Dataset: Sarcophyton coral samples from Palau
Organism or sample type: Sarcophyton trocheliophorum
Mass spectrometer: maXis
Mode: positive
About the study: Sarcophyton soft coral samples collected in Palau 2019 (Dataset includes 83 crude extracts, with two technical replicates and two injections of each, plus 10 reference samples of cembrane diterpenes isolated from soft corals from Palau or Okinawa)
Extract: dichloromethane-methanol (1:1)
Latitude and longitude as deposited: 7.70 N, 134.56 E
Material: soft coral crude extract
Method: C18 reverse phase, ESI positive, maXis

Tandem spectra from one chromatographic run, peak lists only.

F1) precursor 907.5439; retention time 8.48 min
peaks <- data.frame(mz = c(104.0797, 313.2621, 335.2484, 374.1926, 497.3010, 532.3696, 538.5146, 651.3022, 652.2923, 659.3654, 660.3653, 661.3646, 745.4910, 767.4763, 768.4822, 851.5734, 852.5721, 904.5799, 905.5894, 907.5457),
  I = c(0.007, 0.008, 0.005, 0.006, 0.007, 0.005, 0.006, 0.028, 0.005, 0.062, 0.020, 0.006, 0.023, 0.013, 0.008, 0.021, 0.008, 0.011, 0.011, 1.000))

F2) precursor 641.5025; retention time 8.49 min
peaks <- data.frame(mz = c(95.0582, 109.0744, 123.0925, 243.1971, 260.2240, 262.2386, 280.2506, 334.3015, 335.3044, 338.1769, 339.1826, 341.2003, 355.1798, 357.1921, 498.4639, 499.4682, 500.4754, 502.4944, 516.4744, 517.4788, 518.4853, 639.4061),
  I = c(0.065, 0.073, 0.067, 0.090, 0.380, 0.096, 0.102, 0.218, 0.071, 0.146, 0.094, 0.065, 0.068, 0.066, 0.660, 0.274, 0.160, 0.078, 1.000, 0.391, 0.176, 0.122))

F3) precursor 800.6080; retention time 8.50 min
peaks <- data.frame(mz = c(86.0685, 104.0800, 105.0858, 132.0793, 133.0809, 147.0950, 178.0896, 184.0549, 185.0595, 215.1602, 333.2365, 337.1649, 355.1779, 361.2606, 367.3107, 472.3613, 779.5208, 797.5266, 798.5251, 798.5743, 798.6193, 800.6091),
  I = c(0.011, 0.144, 0.011, 0.063, 0.011, 0.007, 0.021, 0.103, 0.010, 0.007, 0.010, 0.008, 0.009, 0.010, 0.010, 0.016, 0.011, 0.025, 0.007, 0.012, 0.009, 1.000))

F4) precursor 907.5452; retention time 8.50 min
peaks <- data.frame(mz = c(104.0799, 184.0534, 311.2453, 314.2692, 507.2023, 587.2261, 651.2947, 659.3638, 660.3579, 699.4316, 745.4963, 767.4725, 768.4753, 769.4769, 791.4661, 839.4857, 851.5555, 904.5905, 904.7521, 905.5732, 905.7154, 907.5440),
  I = c(0.035, 0.045, 0.035, 0.023, 0.023, 0.031, 0.035, 0.102, 0.031, 0.041, 0.022, 0.208, 0.090, 0.034, 0.026, 0.036, 0.091, 0.036, 0.027, 0.040, 0.028, 1.000))

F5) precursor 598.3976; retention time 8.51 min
peaks <- data.frame(mz = c(85.0002, 109.0769, 119.0592, 121.0771, 133.0630, 149.0767, 161.1120, 163.0910, 173.0742, 187.0925, 195.0963, 281.1625, 284.1638, 297.1838, 301.1670, 327.1499, 329.1705, 339.1823, 595.4271, 596.4315, 596.4878, 598.3970),
  I = c(0.028, 0.011, 0.010, 0.010, 0.017, 0.011, 0.016, 0.013, 0.012, 0.010, 0.012, 0.020, 0.012, 0.013, 0.016, 0.010, 0.009, 0.042, 0.067, 0.026, 0.215, 1.000))

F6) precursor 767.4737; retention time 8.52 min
peaks <- data.frame(mz = c(91.0108, 121.0770, 135.0936, 145.0811, 161.1129, 184.0537, 259.1914, 307.2154, 331.2165, 333.2334, 469.2766, 491.2589, 492.2611, 493.2666, 517.2747, 518.2801, 519.2822, 607.4331, 764.5728, 765.5191, 765.5736, 767.4734),
  I = c(0.006, 0.010, 0.011, 0.006, 0.009, 0.013, 0.006, 0.008, 0.008, 0.018, 0.007, 0.152, 0.039, 0.010, 0.105, 0.033, 0.006, 0.006, 0.018, 0.017, 0.009, 1.000))

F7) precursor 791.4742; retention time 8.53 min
peaks <- data.frame(mz = c(104.0787, 133.0793, 135.0943, 147.0942, 149.1091, 161.1129, 184.0548, 243.0687, 333.2321, 495.2975, 515.2595, 516.2625, 517.2747, 518.2783, 519.2726, 551.5000, 629.4156, 770.5579, 788.5247, 788.5731, 789.5309, 791.4745),
  I = c(0.010, 0.006, 0.005, 0.005, 0.006, 0.008, 0.018, 0.019, 0.009, 0.005, 0.160, 0.054, 0.166, 0.040, 0.006, 0.006, 0.006, 0.008, 0.009, 0.027, 0.022, 1.000))

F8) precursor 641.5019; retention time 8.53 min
peaks <- data.frame(mz = c(95.0579, 109.0756, 260.2248, 261.2260, 262.2409, 280.2514, 334.3011, 338.1743, 339.1844, 341.1996, 355.1783, 357.1931, 498.4641, 499.4679, 500.4795, 502.4946, 516.4742, 517.4771, 518.4893, 519.4886, 520.5027, 639.4050),
  I = c(0.101, 0.095, 0.365, 0.100, 0.151, 0.141, 0.201, 0.089, 0.115, 0.081, 0.108, 0.097, 0.792, 0.317, 0.279, 0.121, 1.000, 0.407, 0.315, 0.087, 0.090, 0.170))

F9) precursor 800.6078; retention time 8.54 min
peaks <- data.frame(mz = c(104.0800, 107.0567, 132.0787, 133.0789, 173.1139, 178.0888, 184.0537, 187.1303, 307.2153, 321.1736, 333.2349, 361.2642, 373.1916, 438.2026, 541.3325, 544.3557, 779.5170, 797.5108, 797.5587, 798.5021, 798.5659, 800.6071),
  I = c(0.155, 0.006, 0.075, 0.012, 0.007, 0.019, 0.106, 0.006, 0.008, 0.013, 0.013, 0.007, 0.007, 0.006, 0.006, 0.008, 0.006, 0.008, 0.007, 0.008, 0.014, 1.000))

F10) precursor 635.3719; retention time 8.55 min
peaks <- data.frame(mz = c(177.0708, 321.1721, 322.1758, 323.1799, 337.1684, 338.1704, 339.1827, 633.1522, 635.3715),
  I = c(0.021, 1.000, 0.213, 0.025, 0.282, 0.066, 0.102, 0.078, 0.069))

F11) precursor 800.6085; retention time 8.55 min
peaks <- data.frame(mz = c(86.0687, 104.0804, 124.9783, 132.0787, 133.0834, 135.0900, 178.0882, 184.0548, 321.1714, 337.1624, 355.1772, 358.2294, 361.2663, 373.1911, 466.3288, 472.3556, 544.3631, 659.4322, 797.5217, 797.6215, 798.5505, 800.6070),
  I = c(0.007, 0.178, 0.007, 0.070, 0.006, 0.006, 0.015, 0.094, 0.016, 0.009, 0.007, 0.009, 0.010, 0.007, 0.007, 0.014, 0.009, 0.006, 0.011, 0.009, 0.006, 1.000))

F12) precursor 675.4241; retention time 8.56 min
peaks <- data.frame(mz = c(161.0736, 163.0521, 175.0907, 231.1208, 232.1278, 327.1828, 339.1851, 340.1903, 341.1978, 343.1776, 355.1798, 356.1820, 357.1930, 371.1744, 449.2605, 450.2644, 529.5112, 547.5263, 657.4146, 658.4197, 673.4259, 675.4275),
  I = c(0.061, 0.108, 0.102, 0.073, 0.241, 0.112, 0.075, 0.068, 0.089, 0.072, 1.000, 0.243, 0.080, 0.144, 0.312, 0.087, 0.066, 0.087, 0.101, 0.073, 0.093, 0.293))

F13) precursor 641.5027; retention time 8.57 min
peaks <- data.frame(mz = c(109.0738, 260.2248, 262.2402, 264.2520, 280.2517, 325.1999, 334.3010, 339.1843, 341.1988, 355.1814, 357.1970, 498.4656, 499.4680, 500.4777, 501.4843, 502.4943, 516.4756, 517.4775, 518.4890, 519.4965, 520.5067, 639.4092),
  I = c(0.117, 0.385, 0.218, 0.150, 0.187, 0.085, 0.275, 0.187, 0.144, 0.145, 0.149, 0.781, 0.339, 0.418, 0.115, 0.245, 1.000, 0.446, 0.459, 0.143, 0.165, 0.261))

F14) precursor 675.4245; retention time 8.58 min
peaks <- data.frame(mz = c(161.0728, 163.0524, 175.0899, 232.1276, 327.1836, 339.1843, 340.1907, 341.2001, 343.1802, 355.1801, 356.1829, 357.1928, 371.1755, 449.2619, 450.2652, 503.3115, 529.5144, 547.5274, 657.4177, 672.4492, 673.4176, 675.4252),
  I = c(0.072, 0.053, 0.089, 0.152, 0.083, 0.081, 0.095, 0.093, 0.082, 1.000, 0.220, 0.066, 0.141, 0.260, 0.074, 0.056, 0.064, 0.106, 0.064, 0.074, 0.086, 0.187))

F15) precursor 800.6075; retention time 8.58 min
peaks <- data.frame(mz = c(86.0644, 104.0802, 105.0822, 109.0764, 132.0785, 133.0831, 178.0887, 184.0541, 185.0548, 337.1680, 375.2069, 376.2454, 447.2740, 472.3594, 518.4943, 541.3312, 544.3600, 545.3644, 797.5287, 798.5317, 798.6128, 800.6077),
  I = c(0.007, 0.173, 0.011, 0.006, 0.083, 0.005, 0.017, 0.092, 0.006, 0.009, 0.006, 0.018, 0.008, 0.013, 0.007, 0.018, 0.010, 0.006, 0.010, 0.013, 0.006, 1.000))

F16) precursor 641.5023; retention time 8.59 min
peaks <- data.frame(mz = c(123.0929, 260.2247, 262.2393, 280.2516, 325.2043, 334.3033, 339.1835, 341.1965, 355.1792, 357.1964, 498.4634, 499.4681, 500.4794, 501.4853, 502.4981, 516.4745, 517.4783, 518.4889, 519.4911, 520.5042, 584.3935, 639.4033),
  I = c(0.108, 0.362, 0.403, 0.229, 0.183, 0.169, 0.383, 0.191, 0.251, 0.135, 0.709, 0.234, 0.514, 0.215, 0.163, 1.000, 0.417, 0.635, 0.135, 0.254, 0.129, 0.213))

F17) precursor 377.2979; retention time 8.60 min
peaks <- data.frame(mz = c(95.0577, 109.0387, 119.0606, 123.0553, 135.0573, 159.0969, 165.1078, 179.1240, 180.1274, 193.1413, 321.2325, 322.2343, 359.2887, 377.2968),
  I = c(0.025, 0.039, 0.025, 0.230, 0.030, 0.023, 0.021, 1.000, 0.117, 0.026, 0.117, 0.020, 0.030, 0.394))

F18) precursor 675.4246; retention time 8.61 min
peaks <- data.frame(mz = c(232.1295, 263.2435, 325.2027, 339.1834, 340.1920, 341.1996, 343.1783, 355.1803, 356.1833, 357.1911, 371.1747, 373.1897, 416.2038, 449.2606, 529.5173, 547.5235, 548.5333, 612.4294, 671.4503, 672.4531, 673.4529, 675.4285),
  I = c(0.074, 0.081, 0.066, 0.194, 0.126, 0.109, 0.061, 0.479, 0.234, 0.106, 0.126, 0.071, 0.063, 0.105, 0.145, 0.136, 0.062, 0.138, 0.109, 1.000, 0.493, 0.193))

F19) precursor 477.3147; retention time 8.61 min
peaks <- data.frame(mz = c(104.0795, 105.0459, 137.0717, 153.0309, 165.0710, 166.0757, 177.0712, 184.0529, 184.9940, 205.1097, 213.1510, 233.0981, 251.0291, 285.2225, 365.1854, 366.1955, 391.2940, 474.3529, 475.3145, 475.3988, 477.3141),
  I = c(0.025, 0.025, 0.027, 0.131, 1.000, 0.143, 0.046, 0.048, 0.039, 0.044, 0.032, 0.033, 0.037, 0.030, 0.200, 0.032, 0.026, 0.047, 0.113, 0.046, 0.599))

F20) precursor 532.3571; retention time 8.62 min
peaks <- data.frame(mz = c(131.0614, 133.0739, 137.0371, 193.1057, 201.1090, 213.1519, 231.1572, 262.2410, 274.1684, 275.1151, 285.2286, 325.2063, 463.2482, 513.3578, 514.3531, 529.3586, 529.4342, 530.2379, 530.3468, 530.3853, 530.4159, 532.3607),
  I = c(0.047, 0.037, 0.039, 0.034, 0.046, 0.035, 0.045, 0.035, 0.059, 0.050, 0.100, 0.039, 0.038, 0.067, 0.037, 0.042, 0.045, 0.035, 0.038, 0.063, 0.060, 1.000))

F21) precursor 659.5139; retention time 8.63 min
peaks <- data.frame(mz = c(245.2122, 262.2395, 263.2430, 292.2517, 296.2466, 297.2519, 339.1824, 341.1987, 350.2967, 355.1788, 356.1832, 357.1941, 486.4615, 498.4645, 516.4751, 517.4779, 518.4788, 534.4851, 535.4879, 536.4904, 656.4071, 657.4170),
  I = c(0.056, 0.779, 0.152, 0.055, 0.183, 0.049, 0.083, 0.051, 0.060, 0.183, 0.056, 0.059, 0.082, 0.072, 0.885, 0.349, 0.057, 1.000, 0.446, 0.073, 0.045, 0.100))

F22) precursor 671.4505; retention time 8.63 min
peaks <- data.frame(mz = c(262.2387, 263.2435, 308.2803, 337.1630, 339.1852, 340.1910, 341.2000, 355.1794, 356.1833, 371.1753, 373.1851, 415.2038, 528.5107, 529.5146, 546.5221, 547.5269, 611.4302, 612.4346, 669.4067, 669.4521, 669.5477, 671.4505),
  I = c(0.122, 0.024, 0.026, 0.025, 0.043, 0.026, 0.063, 0.200, 0.044, 0.023, 0.033, 0.088, 0.172, 0.063, 0.153, 0.062, 0.106, 0.052, 0.027, 0.030, 0.033, 1.000))

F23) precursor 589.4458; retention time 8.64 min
peaks <- data.frame(mz = c(137.0740, 145.0793, 147.0567, 157.0814, 169.0808, 171.0965, 185.0764, 185.1135, 187.0929, 195.0985, 213.1109, 214.1129, 231.1217, 253.1435, 279.1621, 297.1714, 315.1851, 316.1849, 587.2270, 587.4329, 587.5463, 589.4403),
  I = c(0.316, 0.240, 0.267, 0.267, 0.361, 0.320, 0.296, 0.255, 0.518, 0.323, 0.748, 0.278, 0.550, 0.243, 0.360, 0.685, 0.855, 0.281, 0.312, 0.281, 1.000, 0.260))

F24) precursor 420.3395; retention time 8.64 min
peaks <- data.frame(mz = c(97.0803, 107.0590, 142.1003, 145.0781, 158.0903, 163.0509, 165.0681, 173.0749, 228.0862, 293.2873, 302.2138, 349.3533, 363.3751, 418.3572, 420.3390),
  I = c(0.015, 0.014, 0.044, 0.025, 0.017, 0.020, 0.018, 0.019, 0.016, 0.036, 0.015, 0.042, 0.021, 0.015, 1.000))

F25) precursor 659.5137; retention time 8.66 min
peaks <- data.frame(mz = c(126.0073, 245.2119, 262.2400, 263.2433, 274.2413, 278.2374, 292.2513, 296.2481, 297.2490, 339.1837, 350.2970, 355.1800, 486.4649, 498.4630, 516.4753, 517.4791, 518.4832, 534.4856, 535.4895, 536.4929, 656.4003, 657.4152),
  I = c(0.046, 0.040, 0.777, 0.141, 0.044, 0.049, 0.046, 0.194, 0.041, 0.043, 0.084, 0.068, 0.095, 0.093, 0.854, 0.348, 0.055, 1.000, 0.354, 0.077, 0.064, 0.088))

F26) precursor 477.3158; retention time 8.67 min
peaks <- data.frame(mz = c(125.0350, 135.0204, 136.0250, 153.0332, 154.0362, 165.0697, 166.0732, 171.0452, 172.0481, 193.0281, 253.0530, 305.1612, 306.1646, 365.1845, 366.1913, 367.2015, 417.2907, 417.3608, 418.2965, 475.3090, 475.3744, 477.3144),
  I = c(0.095, 0.056, 0.012, 0.478, 0.044, 0.117, 0.014, 0.398, 0.039, 0.016, 0.018, 0.092, 0.018, 0.182, 0.075, 0.014, 0.090, 0.013, 0.038, 0.026, 0.014, 1.000))

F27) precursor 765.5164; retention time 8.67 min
peaks <- data.frame(mz = c(104.0803, 133.0811, 184.0537, 281.1763, 299.1900, 325.2103, 326.2070, 340.2159, 342.2373, 358.2307, 477.3148, 497.3056, 498.3086, 509.2737, 703.4786, 704.4918, 746.5479, 747.5554, 748.5723, 762.4979, 763.4993, 765.5162),
  I = c(0.133, 0.065, 0.314, 0.052, 0.089, 0.056, 0.052, 0.090, 0.049, 0.081, 0.068, 0.189, 0.075, 0.066, 0.094, 0.062, 0.069, 0.074, 0.075, 0.116, 0.230, 1.000))

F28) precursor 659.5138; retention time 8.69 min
peaks <- data.frame(mz = c(245.2107, 262.2397, 263.2424, 274.2408, 278.2345, 292.2514, 296.2475, 339.1833, 341.1979, 350.2952, 355.1794, 356.1871, 486.4629, 487.4693, 498.4623, 516.4750, 517.4782, 518.4797, 534.4857, 535.4896, 536.4929, 657.4302),
  I = c(0.060, 0.748, 0.139, 0.050, 0.041, 0.055, 0.193, 0.057, 0.043, 0.072, 0.152, 0.048, 0.086, 0.038, 0.054, 0.891, 0.341, 0.058, 1.000, 0.347, 0.072, 0.191))

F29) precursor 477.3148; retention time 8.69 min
peaks <- data.frame(mz = c(79.0250, 125.0353, 126.0401, 135.0225, 153.0331, 154.0361, 155.0421, 165.0701, 166.0754, 171.0455, 172.0484, 253.0551, 305.1609, 306.1629, 326.3392, 365.1855, 366.1886, 417.2921, 418.2945, 419.3103, 475.3428, 477.3154),
  I = c(0.018, 0.123, 0.023, 0.070, 0.521, 0.080, 0.014, 0.076, 0.042, 0.368, 0.052, 0.027, 0.107, 0.029, 0.013, 0.234, 0.048, 0.152, 0.048, 0.023, 0.036, 1.000))

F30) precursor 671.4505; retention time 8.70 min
peaks <- data.frame(mz = c(262.2406, 263.2426, 308.2868, 337.1648, 338.3348, 339.1810, 341.1998, 355.1781, 356.1823, 357.1935, 371.1780, 373.1969, 415.2057, 528.5090, 529.5165, 546.5239, 547.5245, 611.4294, 612.4305, 668.5789, 669.4299, 671.4493),
  I = c(0.308, 0.076, 0.116, 0.087, 0.104, 0.175, 0.097, 0.282, 0.085, 0.152, 0.099, 0.081, 0.147, 0.281, 0.179, 0.444, 0.202, 0.192, 0.119, 0.075, 0.152, 1.000))

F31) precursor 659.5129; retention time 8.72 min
peaks <- data.frame(mz = c(262.2398, 263.2422, 292.2515, 296.2485, 325.2029, 339.1829, 341.1990, 350.2948, 355.1785, 357.1961, 369.1964, 429.2188, 486.4649, 498.4654, 516.4750, 517.4782, 518.4819, 534.4858, 535.4888, 536.4932, 656.5729, 657.4319),
  I = c(0.719, 0.139, 0.064, 0.180, 0.055, 0.117, 0.070, 0.050, 0.107, 0.061, 0.108, 0.049, 0.078, 0.072, 0.932, 0.351, 0.086, 1.000, 0.387, 0.086, 0.048, 0.643))

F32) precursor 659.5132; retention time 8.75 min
peaks <- data.frame(mz = c(262.2391, 263.2437, 292.2520, 296.2476, 325.2046, 339.1837, 341.1981, 350.2968, 355.1787, 357.1957, 369.1928, 486.4600, 487.4674, 498.4654, 516.4757, 517.4774, 518.4794, 534.4854, 535.4894, 536.4920, 656.5688, 657.4269),
  I = c(0.709, 0.171, 0.060, 0.199, 0.100, 0.132, 0.044, 0.080, 0.126, 0.059, 0.047, 0.086, 0.043, 0.062, 0.892, 0.328, 0.050, 1.000, 0.368, 0.057, 0.052, 0.386))

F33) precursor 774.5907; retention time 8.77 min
peaks <- data.frame(mz = c(95.0586, 104.0800, 105.0811, 124.9773, 132.0778, 147.0944, 159.0972, 184.0548, 185.0570, 186.0577, 237.0872, 238.0914, 241.1775, 325.2040, 518.4957, 703.4799, 771.4987, 772.5098, 772.5547, 772.6166, 774.5920),
  I = c(0.010, 0.152, 0.012, 0.013, 0.064, 0.010, 0.015, 0.474, 0.036, 0.014, 0.024, 0.010, 0.014, 0.010, 0.009, 0.013, 0.012, 0.016, 0.014, 0.010, 1.000))

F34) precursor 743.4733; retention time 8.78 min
peaks <- data.frame(mz = c(123.0544, 184.0548, 187.0741, 211.1013, 249.1707, 262.2383, 313.2628, 323.2133, 339.1787, 355.1793, 428.3708, 463.1394, 491.2585, 493.2726, 685.4663, 689.4401, 739.5186, 740.4883, 740.5599, 741.5076, 741.5579, 743.4758),
  I = c(0.065, 1.000, 0.059, 0.059, 0.067, 0.058, 0.159, 0.078, 0.061, 0.114, 0.073, 0.059, 0.132, 0.084, 0.087, 0.103, 0.063, 0.247, 0.318, 0.152, 0.189, 0.889))

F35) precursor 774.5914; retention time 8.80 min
peaks <- data.frame(mz = c(104.0806, 124.9731, 132.0784, 163.0528, 178.0876, 184.0545, 185.0568, 237.0857, 284.8030, 340.2205, 349.2008, 355.1786, 356.2253, 500.4741, 518.3502, 518.4860, 704.4814, 771.5027, 772.4861, 772.5518, 772.6205, 774.5912),
  I = c(0.141, 0.016, 0.051, 0.011, 0.014, 0.502, 0.031, 0.025, 0.011, 0.014, 0.012, 0.013, 0.016, 0.012, 0.012, 0.028, 0.013, 0.013, 0.020, 0.012, 0.010, 1.000))

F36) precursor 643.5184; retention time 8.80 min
peaks <- data.frame(mz = c(95.0583, 163.1267, 262.2401, 263.2425, 264.2563, 280.2532, 334.2957, 339.1845, 341.1997, 355.1790, 357.1955, 500.4799, 501.4825, 502.4912, 516.4739, 518.4896, 519.4939, 520.5006, 522.5247, 640.5180, 641.4222, 641.5219),
  I = c(0.072, 0.081, 0.610, 0.147, 0.105, 0.338, 0.080, 0.178, 0.189, 0.102, 0.104, 0.866, 0.352, 0.228, 0.089, 1.000, 0.385, 0.250, 0.150, 0.260, 0.267, 0.182))

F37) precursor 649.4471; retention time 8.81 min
peaks <- data.frame(mz = c(84.9988, 131.0619, 147.0939, 149.0739, 175.0912, 177.0717, 239.1260, 265.2614, 315.1803, 327.2215, 341.2018, 343.2188, 344.2197, 347.2099, 359.2115, 503.4965, 521.5095, 522.5234, 523.5287, 646.4523, 647.4333, 649.4435),
  I = c(0.194, 0.104, 0.116, 0.103, 0.097, 0.099, 0.094, 0.118, 0.113, 0.178, 0.143, 0.309, 0.176, 0.096, 0.210, 0.182, 0.184, 1.000, 0.309, 0.341, 0.881, 0.190))

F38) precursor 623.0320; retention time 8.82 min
peaks <- data.frame(mz = c(84.9988, 269.9238, 287.9361, 289.9306, 297.1948, 329.9493, 331.9444, 333.9406, 351.9504, 393.9641, 395.9601, 413.9704, 415.9663, 455.9820, 457.9800, 475.9901, 477.9854, 540.0036, 541.0069, 558.0142, 559.0187, 623.0317),
  I = c(0.050, 0.043, 0.044, 0.048, 0.052, 0.043, 0.103, 0.041, 0.072, 0.198, 0.045, 0.147, 0.128, 0.175, 0.053, 0.201, 0.336, 0.877, 0.082, 0.281, 0.041, 1.000))

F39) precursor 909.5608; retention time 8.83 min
peaks <- data.frame(mz = c(313.2638, 467.3434, 653.3163, 654.3137, 659.3626, 660.3673, 661.3694, 747.5035, 851.5613, 907.4893, 909.5598),
  I = c(0.008, 0.009, 0.023, 0.007, 0.060, 0.023, 0.006, 0.007, 0.009, 0.006, 1.000))

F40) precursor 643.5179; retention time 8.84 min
peaks <- data.frame(mz = c(262.2401, 263.2421, 264.2552, 280.2520, 325.2034, 339.1833, 341.1983, 355.1789, 356.1840, 357.1960, 500.4792, 501.4843, 502.4918, 518.4900, 519.4944, 520.5064, 522.5231, 640.4042, 640.5124, 641.4246, 641.5193, 643.5114),
  I = c(0.634, 0.089, 0.083, 0.242, 0.061, 0.089, 0.101, 0.082, 0.058, 0.103, 0.851, 0.344, 0.154, 1.000, 0.333, 0.151, 0.109, 0.070, 0.163, 0.189, 0.093, 0.086))

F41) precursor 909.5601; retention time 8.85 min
peaks <- data.frame(mz = c(259.1591, 313.2639, 347.0891, 467.3493, 497.3026, 653.3164, 654.3318, 659.3633, 660.3626, 661.3784, 747.4985, 851.5562, 909.5598),
  I = c(0.006, 0.008, 0.008, 0.005, 0.005, 0.031, 0.005, 0.073, 0.029, 0.008, 0.015, 0.011, 1.000))

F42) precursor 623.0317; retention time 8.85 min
peaks <- data.frame(mz = c(289.9318, 290.9154, 297.1932, 331.9451, 351.9521, 353.9474, 393.9654, 413.9706, 415.9662, 455.9837, 457.9775, 475.9912, 477.9856, 540.0044, 541.0061, 558.0159, 623.0322),
  I = c(0.047, 0.040, 0.041, 0.097, 0.070, 0.037, 0.164, 0.119, 0.112, 0.150, 0.049, 0.154, 0.299, 0.813, 0.088, 0.256, 1.000))

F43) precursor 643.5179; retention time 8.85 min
peaks <- data.frame(mz = c(109.0747, 245.2092, 262.2402, 263.2431, 280.2513, 281.2530, 325.2047, 334.3008, 339.1837, 343.2127, 500.4797, 501.4837, 502.4923, 518.4904, 519.4931, 520.5022, 522.5229, 625.5060, 640.5195, 641.4252, 641.5197, 643.5149),
  I = c(0.043, 0.044, 0.604, 0.143, 0.256, 0.048, 0.049, 0.048, 0.053, 0.046, 0.961, 0.376, 0.116, 1.000, 0.405, 0.137, 0.067, 0.053, 0.095, 0.115, 0.047, 0.052))

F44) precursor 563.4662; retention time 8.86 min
peaks <- data.frame(mz = c(95.0571, 109.0739, 121.0751, 131.0628, 133.0793, 135.0942, 147.0970, 149.1088, 173.1099, 215.1627, 216.1660, 233.1777, 257.2341, 282.2674, 299.2935, 307.2142, 310.3008, 313.2631, 314.2666, 325.2046, 327.3266, 561.3976),
  I = c(0.067, 0.095, 0.056, 0.060, 0.070, 0.123, 0.110, 0.141, 0.082, 0.193, 0.090, 0.202, 0.069, 0.192, 0.071, 0.217, 0.208, 1.000, 0.198, 0.071, 0.083, 0.205))

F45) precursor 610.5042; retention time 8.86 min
peaks <- data.frame(mz = c(84.9996, 95.0575, 109.0745, 144.0802, 149.1117, 151.1271, 175.1290, 193.1416, 257.2346, 295.1795, 296.1779, 325.2039, 337.1662, 339.1881, 341.1664, 354.2502, 355.1788, 356.1790, 357.1925, 607.4390, 608.6694, 610.5041),
  I = c(0.114, 0.048, 0.046, 0.025, 0.036, 0.133, 0.084, 0.060, 0.036, 0.187, 0.023, 0.027, 0.029, 0.032, 0.023, 0.023, 0.094, 0.026, 0.027, 0.028, 0.025, 1.000))

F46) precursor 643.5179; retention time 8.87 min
peaks <- data.frame(mz = c(81.0399, 95.0583, 119.0603, 126.0075, 133.0778, 245.2123, 256.2501, 262.2399, 263.2430, 280.2513, 281.2550, 334.3020, 500.4798, 501.4832, 502.4884, 518.4902, 519.4947, 520.4979, 625.5074, 641.4229),
  I = c(0.021, 0.032, 0.027, 0.023, 0.033, 0.031, 0.032, 0.610, 0.125, 0.225, 0.039, 0.039, 0.914, 0.334, 0.075, 1.000, 0.352, 0.071, 0.044, 0.027))

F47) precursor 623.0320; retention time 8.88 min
peaks <- data.frame(mz = c(289.9318, 331.9446, 351.9511, 393.9635, 395.9608, 413.9695, 415.9669, 455.9833, 457.9793, 475.9899, 477.9854, 478.9814, 540.0034, 541.0058, 558.0159, 623.0320),
  I = c(0.052, 0.078, 0.060, 0.178, 0.037, 0.101, 0.111, 0.145, 0.045, 0.166, 0.298, 0.038, 0.817, 0.073, 0.254, 1.000))

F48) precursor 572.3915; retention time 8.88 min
peaks <- data.frame(mz = c(145.0783, 175.0930, 202.1051, 203.1085, 220.1174, 230.1015, 248.1144, 249.1177, 266.1254, 267.1282, 274.2033, 288.1090, 317.1617, 348.1351, 400.2387, 401.2404, 460.2623, 461.2663, 462.2622, 512.3677, 513.3700, 572.3909),
  I = c(0.016, 0.023, 0.094, 0.024, 0.037, 0.025, 0.200, 0.029, 0.133, 0.016, 0.026, 0.030, 0.024, 0.044, 0.143, 0.024, 0.190, 0.039, 0.016, 0.141, 0.052, 1.000))

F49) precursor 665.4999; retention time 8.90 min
peaks <- data.frame(mz = c(129.9787, 147.9915, 148.9932, 166.0041, 300.2794, 327.2207, 329.1039, 349.2627, 389.1301, 500.4793, 518.4893, 538.5176, 539.5198, 540.4727, 541.4778, 542.4803, 558.4855, 559.4890, 560.4908, 647.4871, 663.4598, 665.5013),
  I = c(0.146, 0.910, 0.026, 0.022, 0.047, 0.036, 0.025, 0.021, 0.026, 0.038, 0.022, 0.148, 0.053, 0.922, 0.331, 0.060, 0.916, 0.351, 0.083, 0.024, 0.027, 1.000))

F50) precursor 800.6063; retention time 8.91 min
peaks <- data.frame(mz = c(104.0803, 132.0784, 133.0794, 178.0869, 184.0546, 259.1913, 333.2333, 334.2324, 472.3585, 544.3682, 797.5454, 798.5421, 800.6068),
  I = c(0.142, 0.068, 0.006, 0.022, 0.059, 0.005, 0.022, 0.005, 0.007, 0.005, 0.007, 0.006, 1.000))

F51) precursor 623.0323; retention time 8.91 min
peaks <- data.frame(mz = c(262.2400, 289.9307, 331.9441, 351.9529, 393.9649, 395.9598, 413.9719, 415.9677, 455.9819, 457.9795, 475.9893, 477.9864, 500.4782, 540.0046, 541.0061, 558.0148, 623.0322),
  I = c(0.184, 0.043, 0.090, 0.056, 0.151, 0.040, 0.090, 0.089, 0.141, 0.036, 0.166, 0.297, 0.053, 0.807, 0.096, 0.250, 1.000))

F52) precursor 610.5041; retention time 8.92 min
peaks <- data.frame(mz = c(81.0401, 84.9992, 95.0582, 109.0750, 133.0782, 144.0796, 149.1096, 151.1273, 165.1435, 171.0456, 175.1295, 193.1401, 239.2218, 257.2333, 295.1782, 296.1835, 310.2053, 354.2551, 355.1797, 607.3907, 608.6714, 610.5038),
  I = c(0.024, 0.103, 0.062, 0.025, 0.018, 0.018, 0.019, 0.091, 0.034, 0.020, 0.059, 0.088, 0.030, 0.022, 0.220, 0.042, 0.026, 0.017, 0.018, 0.017, 0.035, 1.000))

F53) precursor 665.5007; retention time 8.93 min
peaks <- data.frame(mz = c(101.9450, 129.9793, 147.9913, 148.9935, 166.0036, 271.1169, 300.2775, 327.2201, 329.1043, 357.0998, 389.1275, 500.4793, 538.5162, 539.5210, 540.4733, 541.4772, 542.4795, 558.4842, 559.4877, 560.4907, 665.4997),
  I = c(0.034, 0.197, 0.942, 0.028, 0.028, 0.020, 0.043, 0.069, 0.118, 0.084, 0.052, 0.027, 0.127, 0.050, 0.868, 0.347, 0.067, 1.000, 0.373, 0.067, 0.909))

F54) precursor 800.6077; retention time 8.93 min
peaks <- data.frame(mz = c(104.0803, 105.0837, 132.0784, 133.0817, 178.0892, 184.0541, 472.3569, 544.3591, 800.6076),
  I = c(0.153, 0.010, 0.062, 0.006, 0.012, 0.061, 0.010, 0.006, 1.000))

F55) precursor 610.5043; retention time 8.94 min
peaks <- data.frame(mz = c(84.9997, 95.0580, 109.0748, 133.0779, 144.0798, 149.1098, 151.1271, 152.1300, 165.1434, 175.1299, 193.1400, 239.2215, 257.2330, 295.1791, 296.1805, 310.2057, 354.2546, 355.1770, 357.1984, 608.4066, 608.6697, 610.5037),
  I = c(0.101, 0.055, 0.048, 0.017, 0.045, 0.033, 0.093, 0.016, 0.040, 0.062, 0.075, 0.032, 0.055, 0.287, 0.047, 0.076, 0.018, 0.021, 0.028, 0.019, 0.025, 1.000))

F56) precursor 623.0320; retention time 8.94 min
peaks <- data.frame(mz = c(125.9668, 262.2400, 280.2533, 289.9326, 290.9157, 331.9443, 351.9505, 393.9652, 413.9713, 415.9672, 455.9809, 457.9793, 475.9901, 477.9852, 500.4784, 540.0040, 541.0063, 558.0149, 623.0317),
  I = c(0.036, 0.226, 0.041, 0.056, 0.040, 0.084, 0.058, 0.195, 0.095, 0.113, 0.150, 0.042, 0.180, 0.331, 0.093, 0.856, 0.094, 0.273, 1.000))

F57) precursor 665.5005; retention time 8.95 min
peaks <- data.frame(mz = c(101.9451, 129.9789, 133.0778, 147.9914, 148.9957, 166.0043, 262.2403, 300.2782, 327.2193, 500.4789, 501.4813, 518.4908, 538.5175, 539.5222, 540.4736, 541.4764, 542.4822, 558.4846, 559.4876, 560.4886, 663.4565, 665.5001),
  I = c(0.031, 0.191, 0.020, 0.932, 0.032, 0.025, 0.024, 0.034, 0.026, 0.042, 0.022, 0.028, 0.121, 0.053, 0.837, 0.354, 0.051, 1.000, 0.367, 0.068, 0.036, 0.910))

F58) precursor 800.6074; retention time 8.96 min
peaks <- data.frame(mz = c(104.0806, 105.0828, 132.0783, 133.0811, 178.0918, 184.0540, 472.3580, 544.3610, 797.5646, 798.5538, 800.6068),
  I = c(0.147, 0.009, 0.071, 0.005, 0.009, 0.058, 0.014, 0.009, 0.007, 0.008, 1.000))

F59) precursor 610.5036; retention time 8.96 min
peaks <- data.frame(mz = c(81.0400, 84.9994, 95.0577, 109.0758, 123.0927, 149.1108, 151.1271, 165.1429, 175.1283, 193.1388, 239.2228, 257.2339, 258.2352, 295.1787, 296.1833, 310.2047, 354.2549, 357.1933, 607.4018, 608.4058, 608.6668, 610.5035),
  I = c(0.032, 0.162, 0.067, 0.053, 0.022, 0.027, 0.105, 0.047, 0.046, 0.112, 0.030, 0.049, 0.022, 0.310, 0.059, 0.033, 0.024, 0.026, 0.027, 0.022, 0.030, 1.000))

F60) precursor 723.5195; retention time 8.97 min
peaks <- data.frame(mz = c(104.0806, 132.0765, 133.0766, 178.0908, 262.2367, 280.2494, 335.1747, 371.2199, 500.4785, 501.4841, 518.4934, 519.4891, 585.5231, 639.4102, 661.5167, 662.5120, 689.4111, 720.4828, 720.5759, 721.4926, 721.5807, 723.5199),
  I = c(0.114, 0.031, 0.023, 0.019, 0.054, 0.019, 0.015, 0.014, 0.086, 0.040, 0.094, 0.028, 0.022, 0.013, 0.034, 0.022, 0.037, 0.120, 0.056, 0.043, 0.033, 1.000))
